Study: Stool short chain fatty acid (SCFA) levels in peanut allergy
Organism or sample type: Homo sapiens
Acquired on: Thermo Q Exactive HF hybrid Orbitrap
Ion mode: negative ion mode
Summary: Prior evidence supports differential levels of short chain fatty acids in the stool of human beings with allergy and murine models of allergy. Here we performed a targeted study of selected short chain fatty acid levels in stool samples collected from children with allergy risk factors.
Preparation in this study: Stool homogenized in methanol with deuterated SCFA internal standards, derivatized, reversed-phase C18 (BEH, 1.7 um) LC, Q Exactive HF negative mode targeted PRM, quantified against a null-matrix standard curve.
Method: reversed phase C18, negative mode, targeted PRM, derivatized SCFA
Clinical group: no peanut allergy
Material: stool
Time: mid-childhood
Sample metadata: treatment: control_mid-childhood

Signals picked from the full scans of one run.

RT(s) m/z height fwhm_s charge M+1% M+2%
244 189.8701 6.7e4 13 - - -
244 199.8990 6.5e4 25 - - -
244 311.8520 5.8e4 7 - - -
244 209.9185 5.4e4 12 - - -
244 396.8913 5.2e4 13 - - -
244 266.8729 3.1e4 8 - - -
244 263.8894 2.8e4 9 - - -
244 306.8592 2.7e4 6 - - -
245 192.9283 1.0e6 10 1 3 41
245 260.9163 4.4e5 12 1 5 39
245 352.8538 2.7e5 29 - - -
245 328.9038 1.6e5 15 1 6 -
245 179.9356 1.4e5 23 - - -
245 309.8565 1.4e5 8 - - -
245 205.9354 1.3e5 31 - - -
245 182.8993 9.5e4 11 - - -
245 355.8622 5.3e4 7 - - -
245 197.9226 5.2e4 33 - - -
245 340.8597 4.9e4 5 - - -
245 342.8552 3.7e4 5 - - -
245 390.8746 3.3e4 12 - - -
245 209.9349 3.2e4 22 - - -
245 323.8728 3.1e4 4 - - -
245 379.8395 3.0e4 6 - - -
245 264.9094 2.6e4 11 - - -
245 197.9018 2.0e5 28 - - -
245 247.9236 7.4e4 24 - - -
245 157.8621 4.8e4 13 - - -
245 416.8469 3.8e4 12 - - -
245 198.8848 3.8e4 10 - - -
245 198.8943 3.3e4 10 - - -
245 229.9370 2.8e4 9 - - -
245 277.9066 2.7e4 11 - - -
245 398.8868 2.5e4 11 - - -
245 211.9141 2.4e4 7 - - -
245 420.8597 2.3e4 21 - - -
245 163.9405 2.3e4 20 - - -
245 322.8868 7.3e4 11 - - -
245 250.8874 6.9e4 16 - - -
245 324.8588 6.4e4 16 - - -
245 348.8591 4.4e4 11 - - -
245 320.8644 3.6e4 9 - - -
245 299.8279 3.2e4 7 - - -
245 252.8832 2.6e4 13 - - -
245 377.8440 7.8e4 8 - - -
245 330.8993 6.1e4 16 - - -
245 324.8824 3.1e4 19 - - -
245 179.9020 2.8e4 9 - - -
246 358.8198 4.1e4 19 - - -
246 445.8316 3.5e4 9 - - -
246 266.8823 2.4e4 9 - - -
246 207.9307 2.0e6 31 1 4 -
246 205.8392 3.9e5 38 1 3 -
246 285.9086 3.7e5 65 1 3 5
246 275.9186 2.3e5 47 - - -
246 233.9306 1.8e5 68 - - -
246 209.8333 1.3e5 36 - - -
246 236.9292 1.2e5 72 - - -
246 253.9550 7.5e4 28 - - -
246 208.9311 5.1e4 27 - - -
246 327.9740 3.3e4 54 - - -
246 307.8906 2.9e4 31 - - -
246 223.9018 2.2e4 5 - - -
247 225.8970 3.6e5 55 - - -
247 281.9501 3.1e5 72 - - -
247 241.8824 1.0e5 39 - - -
247 420.8414 9.4e4 26 - - -
247 224.9211 4.8e4 27 - - -
247 273.9184 3.5e4 42 - - -
247 239.9028 1.2e5 38 - - -
247 356.8307 5.2e4 21 - - -
247 279.9547 2.3e4 51 - - -
247 265.8510 4.5e4 38 - - -
247 318.8752 3.5e4 16 - - -
247 203.8439 2.5e4 36 - - -
247 377.8671 2.4e4 32 - - -
247 352.8721 3.6e4 22 - - -
247 366.8698 2.5e4 12 - - -
248 371.9011 2.1e5 79 - - -
248 315.8639 2.9e4 34 - - -
248 427.8585 2.4e4 22 - - -
248 291.8651 2.4e4 27 - - -
248 399.9200 2.3e4 21 - - -
248 209.9264 5.3e4 56 - - -
248 293.8849 3.7e4 63 - - -
248 207.8363 3.8e5 37 1 3 -
248 343.9061 5.5e4 23 - - -
248 257.8192 4.9e4 39 - - -
248 350.8584 3.7e4 28 - - -
248 229.8740 3.2e4 30 - - -
248 443.8657 2.6e4 27 - - -
248 286.9081 2.6e4 40 - - -
248 361.8724 5.2e4 55 - - -
248 488.8289 3.9e4 13 - - -
248 342.8249 3.7e4 23 - - -
248 359.8713 3.1e4 30 - - -
248 291.8746 2.2e4 33 - - -
249 241.8919 1.3e5 41 - - -
249 353.8961 1.3e5 68 1 7 -
249 275.8797 9.0e4 45 - - -
249 257.9136 8.7e4 34 - - -
249 331.9326 6.6e4 55 - - -
249 235.9440 6.2e4 47 - - -
249 309.8796 6.1e4 45 - - -
249 237.9301 4.6e4 60 - - -
249 291.8837 3.8e4 23 - - -
249 283.9134 3.1e4 51 - - -
249 392.8464 3.0e4 15 - - -
249 232.0032 2.2e5 5 1 9 6
249 325.9012 3.8e4 27 - - -
250 424.8185 3.5e4 22 - - -
250 292.9090 3.0e4 45 - - -
251 303.9136 4.1e5 80 - - -
251 265.8899 4.9e4 44 - - -
251 302.8991 3.1e4 109 - - -
251 349.9376 6.5e4 85 - - -
251 421.8838 5.8e4 45 - - -
251 335.8912 5.1e4 48 - - -
251 309.8702 4.0e4 40 - - -
251 277.8768 3.4e4 41 - - -
251 375.8780 3.0e4 44 - - -
251 227.8941 1.1e5 53 - - -
251 271.9212 9.2e4 48 - - -
251 439.8886 5.1e4 68 - - -
251 233.9466 3.7e4 44 - - -
251 301.9183 3.1e4 56 - - -
251 267.8481 3.1e4 37 - - -
253 252.9162 6.7e4 72 - - -
254 433.8710 2.8e4 56 - - -
255 223.9019 2.4e4 31 - - -
256 343.8671 3.2e4 47 - - -
256 297.9008 2.9e4 44 - - -
258 365.8833 6.4e4 73 - - -
260 181.9464 3.9e4 78 - - -
262 215.0094 1.2e5 2 1 12 -
263 157.0109 1.2e5 101 - - -
263 236.9263 5.7e4 57 - - -
265 165.0184 3.2e4 103 - - -
265 285.1708 2.8e4 4 - - -
266 255.8220 4.8e4 36 - - -
267 169.8328 3.5e4 48 - - -
268 167.8358 4.3e4 53 - - -
268 295.1048 2.3e4 4 - - -
269 218.9820 2.5e4 81 - - -
272 238.9314 9.9e4 34 - - -
276 224.9989 2.6e4 102 - - -
285 238.9314 9.5e4 9 - - -
285 210.0515 3.1e4 4 - - -
287 215.0094 1.4e5 2 1 10 -
288 238.9314 9.8e4 2 - - -
288 229.9875 3.0e4 4 - - -
292 238.9314 1.0e5 4 - - -
297 264.0561 2.6e4 2 - - -
299 238.9314 1.0e5 6 - - -
302 215.0094 5.6e4 4 1 12 -
309 323.0998 3.0e4 3 - - -
310 232.7637 3.2e4 30 - - -
312 263.0786 2.0e6 4 1 12 1
312 264.0761 3.1e4 4 - - -
312 408.0012 2.7e4 4 - - -
312 301.0523 2.2e4 3 - - -
312 331.0661 2.0e5 4 1 13 -
312 299.0553 6.3e4 4 - - -
312 321.0372 3.8e4 3 - - -
312 360.9777 3.3e4 4 - - -
312 359.9695 3.2e4 4 - - -
312 361.0557 2.4e4 3 - - -
312 326.0743 7.8e4 4 1 16 -
312 399.0535 5.1e4 4 1 15 -
312 234.7613 2.5e4 14 - - -
313 238.9314 1.1e5 16 - - -
313 230.7661 2.5e4 38 - - -
319 294.1098 1.1e5 3 1 16 -
320 238.9315 1.0e5 14 - - -
328 320.9584 3.3e4 4 - - -
329 322.9561 2.3e4 4 - - -
329 260.0444 6.7e4 4 1 11 38
329 224.0674 1.9e6 3 1 10 1
329 292.0553 1.2e5 3 1 12 -
329 287.0635 1.0e5 4 1 9 -
330 366.1719 2.0e5 3 1 16 4
330 402.1486 3.0e4 3 - - -
330 464.0706 2.4e4 3 - - -
330 429.1676 5.7e4 3 1 15 -
333 180.0407 7.6e5 9 - - -
333 238.9314 9.8e4 2 - - -
333 276.9321 3.4e4 7 - - -
334 181.0440 6.2e4 9 1 10 -
334 216.0177 2.9e4 9 - - -
334 278.9299 2.2e4 6 - - -
335 238.9315 9.3e4 2 - - -
335 243.0369 4.5e4 8 - - -
336 252.0625 2.8e4 4 - - -
342 197.0277 4.4e4 1 - - -
342 197.1237 1.2e5 2 - - -
343 197.1264 4.0e4 3 - - -
344 293.9666 1.6e5 9 - - -
344 295.9642 1.1e5 9 - - -
344 238.9314 1.2e5 12 - - -
344 299.0010 3.1e4 7 - - -
